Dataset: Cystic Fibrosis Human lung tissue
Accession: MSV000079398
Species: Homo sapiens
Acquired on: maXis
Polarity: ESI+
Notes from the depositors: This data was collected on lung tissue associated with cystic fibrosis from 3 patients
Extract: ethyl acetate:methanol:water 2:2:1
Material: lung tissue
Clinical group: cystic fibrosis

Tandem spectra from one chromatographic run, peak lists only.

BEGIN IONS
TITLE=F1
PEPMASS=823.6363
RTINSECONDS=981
146.9808 139
184.0721 999
185.0752 114
754.5220 51
766.5721 63
780.5432 39
806.5533 53
819.6007 100
820.6026 92
823.6354 224
END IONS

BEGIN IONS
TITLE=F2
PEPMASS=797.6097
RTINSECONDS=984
124.9990 22
146.9802 42
184.0727 999
185.0753 62
780.5471 22
784.5822 20
793.5888 31
794.5851 37
795.5973 26
797.6109 101
END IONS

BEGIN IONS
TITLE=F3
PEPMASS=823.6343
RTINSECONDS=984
146.9805 134
184.0718 999
185.0739 113
754.5309 41
755.5357 42
788.5630 59
819.6058 48
820.6126 83
821.6094 43
823.6350 132
END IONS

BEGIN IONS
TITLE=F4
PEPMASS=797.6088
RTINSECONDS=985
124.9993 28
146.9810 37
184.0728 999
185.0761 74
780.5477 28
784.5800 29
793.5886 49
794.5921 42
795.5931 22
797.6051 100
END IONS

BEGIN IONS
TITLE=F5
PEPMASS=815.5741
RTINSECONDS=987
146.9821 99
184.0729 999
185.0756 75
186.0772 30
627.5361 54
809.5801 30
812.6157 199
813.6229 116
813.6785 89
815.5727 80
END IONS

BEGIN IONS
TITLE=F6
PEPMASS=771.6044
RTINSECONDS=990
124.9997 41
146.9830 50
184.0732 999
185.0759 102
186.0744 35
758.5690 45
767.5742 164
768.5760 123
769.5739 44
771.6080 88
END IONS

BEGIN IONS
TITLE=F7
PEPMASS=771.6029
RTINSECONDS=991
124.9996 34
146.9810 31
184.0725 999
185.0757 88
186.0764 31
758.5645 46
767.5749 122
768.5765 82
769.5833 47
771.6060 78
END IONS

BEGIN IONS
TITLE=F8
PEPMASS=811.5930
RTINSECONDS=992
146.9808 48
184.0728 999
185.0748 90
625.5089 20
627.5261 39
755.4962 24
807.5645 51
808.5804 211
809.5860 156
811.5928 36
END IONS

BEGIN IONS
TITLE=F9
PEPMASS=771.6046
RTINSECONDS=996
124.9998 64
184.0736 999
185.0757 74
341.3044 58
627.5372 262
628.5377 151
767.5808 99
768.5645 148
769.5589 59
771.6061 91
END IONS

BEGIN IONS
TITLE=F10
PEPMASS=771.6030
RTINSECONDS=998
184.0732 999
185.0755 98
341.3028 80
627.5317 342
628.5354 231
629.5369 58
767.5726 69
768.5582 191
769.5561 122
771.6044 80
END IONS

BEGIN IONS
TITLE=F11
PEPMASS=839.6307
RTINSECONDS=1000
146.9812 116
184.0726 999
185.0771 40
186.0731 34
653.5540 31
784.5593 42
835.6045 78
836.6071 78
837.6388 43
839.6307 139
END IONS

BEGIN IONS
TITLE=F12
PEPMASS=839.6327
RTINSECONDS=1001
124.9993 48
146.9781 77
184.0731 999
185.0763 106
186.0769 84
784.5937 58
806.5547 72
835.5969 99
836.6119 62
839.6326 199
END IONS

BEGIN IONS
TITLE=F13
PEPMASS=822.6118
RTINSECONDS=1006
146.9812 118
184.0718 999
185.0729 97
623.4935 66
784.5905 42
818.5884 80
819.5933 89
820.5349 59
820.6089 97
822.6124 213
END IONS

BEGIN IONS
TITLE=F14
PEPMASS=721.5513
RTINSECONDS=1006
125.0004 31
166.0627 27
184.0716 999
185.0751 100
186.0760 87
585.5107 29
717.5617 40
718.5704 79
719.5704 63
721.5489 109
END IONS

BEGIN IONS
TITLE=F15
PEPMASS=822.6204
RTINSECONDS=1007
125.0002 53
146.9807 129
184.0718 999
185.0749 101
806.5547 48
807.5645 62
818.5918 44
819.5869 99
820.6155 125
822.6172 274
END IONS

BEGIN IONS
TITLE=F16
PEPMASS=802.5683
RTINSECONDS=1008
146.9817 376
184.0724 999
601.5130 82
623.5023 143
747.4833 66
784.5942 72
790.5604 167
794.6161 93
799.5500 64
800.6088 84
END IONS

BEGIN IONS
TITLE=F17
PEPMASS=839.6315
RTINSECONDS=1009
124.9997 42
146.9807 47
184.0727 999
185.0757 146
186.0781 36
653.5474 24
835.5989 127
836.6083 173
837.6048 69
839.6301 120
END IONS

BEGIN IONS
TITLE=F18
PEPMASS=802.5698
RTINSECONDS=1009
146.9809 379
184.0724 999
185.0755 122
601.5112 143
623.4991 134
790.5701 157
794.6033 103
798.6006 115
800.6140 107
802.5667 260
END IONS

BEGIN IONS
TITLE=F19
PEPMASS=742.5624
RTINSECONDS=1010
124.9989 38
146.9795 37
184.0723 999
185.0744 34
605.5538 27
739.5598 24
742.5616 154
END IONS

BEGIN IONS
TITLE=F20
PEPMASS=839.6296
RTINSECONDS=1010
125.0005 65
146.9797 63
184.0724 999
185.0758 127
653.5480 61
790.5734 38
835.5956 85
836.6063 169
837.6116 70
839.6240 115
END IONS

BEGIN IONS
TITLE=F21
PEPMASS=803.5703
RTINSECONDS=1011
146.9805 255
184.0724 999
601.5149 150
623.4975 299
744.5057 71
747.4891 245
784.5726 74
790.5632 81
794.6025 84
803.5660 88
END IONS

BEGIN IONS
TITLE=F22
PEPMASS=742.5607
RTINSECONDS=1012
124.9983 28
146.9802 45
184.0713 999
185.0760 29
605.5462 31
740.5521 22
742.5613 182
END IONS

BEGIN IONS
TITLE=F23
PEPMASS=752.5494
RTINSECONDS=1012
146.9780 209
184.0712 999
185.0716 142
364.2532 83
389.3001 341
390.3002 132
611.5282 140
748.5900 136
749.5798 197
752.5493 260
END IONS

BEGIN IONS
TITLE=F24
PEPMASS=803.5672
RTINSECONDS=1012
146.9803 398
184.0716 999
601.5171 131
623.4942 311
731.4981 90
747.4863 285
784.5874 94
790.5630 108
791.5611 101
794.5972 132
END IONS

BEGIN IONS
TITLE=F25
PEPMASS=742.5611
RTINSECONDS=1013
124.9978 75
146.9803 49
184.0716 999
185.0755 24
605.5461 31
742.5624 202
END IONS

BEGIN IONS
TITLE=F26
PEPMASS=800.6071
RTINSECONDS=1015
146.9816 170
184.0727 999
185.0755 121
186.0772 81
790.5707 72
794.6005 46
796.6071 160
797.6153 225
798.5338 45
798.6158 59
END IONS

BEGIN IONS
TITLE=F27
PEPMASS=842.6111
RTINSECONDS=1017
146.9805 102
184.0733 999
653.5472 107
654.5497 144
655.5679 134
784.5807 86
838.6234 161
839.6279 202
840.5807 95
842.6053 236
END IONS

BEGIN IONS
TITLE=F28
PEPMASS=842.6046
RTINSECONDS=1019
146.9829 103
184.0732 999
185.0754 258
653.5458 241
654.5561 300
655.5598 160
832.5876 79
838.6241 304
839.6337 265
842.5999 180
END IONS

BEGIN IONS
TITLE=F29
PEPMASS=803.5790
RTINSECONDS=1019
146.9815 307
184.0724 999
185.0743 91
601.5181 136
623.4988 398
747.4941 280
757.5137 138
790.5684 120
791.5858 99
801.6622 128
END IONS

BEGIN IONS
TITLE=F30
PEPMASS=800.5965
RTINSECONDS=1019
125.0024 54
146.9818 143
184.0735 999
185.0764 215
186.0786 79
649.5211 52
790.5728 77
796.6081 264
797.6094 164
798.6111 96
END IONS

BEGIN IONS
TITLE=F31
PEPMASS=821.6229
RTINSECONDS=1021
125.0024 55
146.9810 118
184.0727 999
185.0756 75
790.5671 42
816.5797 43
817.5856 111
818.5921 180
819.5941 73
821.6167 170
END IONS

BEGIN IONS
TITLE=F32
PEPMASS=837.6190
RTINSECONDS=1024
184.0729 999
207.9990 144
651.5274 78
652.5469 92
653.5475 123
654.5511 75
834.5245 233
834.5839 157
835.6091 97
837.6140 166
END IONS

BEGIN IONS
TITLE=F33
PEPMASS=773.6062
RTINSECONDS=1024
124.9993 58
146.9826 44
184.0732 999
185.0762 125
186.0764 50
589.5270 33
769.5859 251
770.5923 197
771.5978 92
773.6063 135
END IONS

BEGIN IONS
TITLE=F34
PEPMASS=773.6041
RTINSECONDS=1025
124.9973 48
184.0739 999
185.0758 148
385.2690 25
628.5394 31
769.5886 156
770.5981 99
771.6000 53
773.6068 91
END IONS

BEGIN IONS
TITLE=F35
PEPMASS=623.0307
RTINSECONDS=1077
289.9332 307
371.9633 297
393.9720 708
415.9709 294
455.9830 411
476.0019 414
477.9854 527
540.0092 359
558.0264 349
623.0295 999
END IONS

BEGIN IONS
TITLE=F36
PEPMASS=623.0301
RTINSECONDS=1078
229.9189 208
333.9595 210
395.9666 232
413.9725 253
455.9873 199
475.9940 292
477.9807 342
540.0050 431
558.0167 533
623.0331 999
END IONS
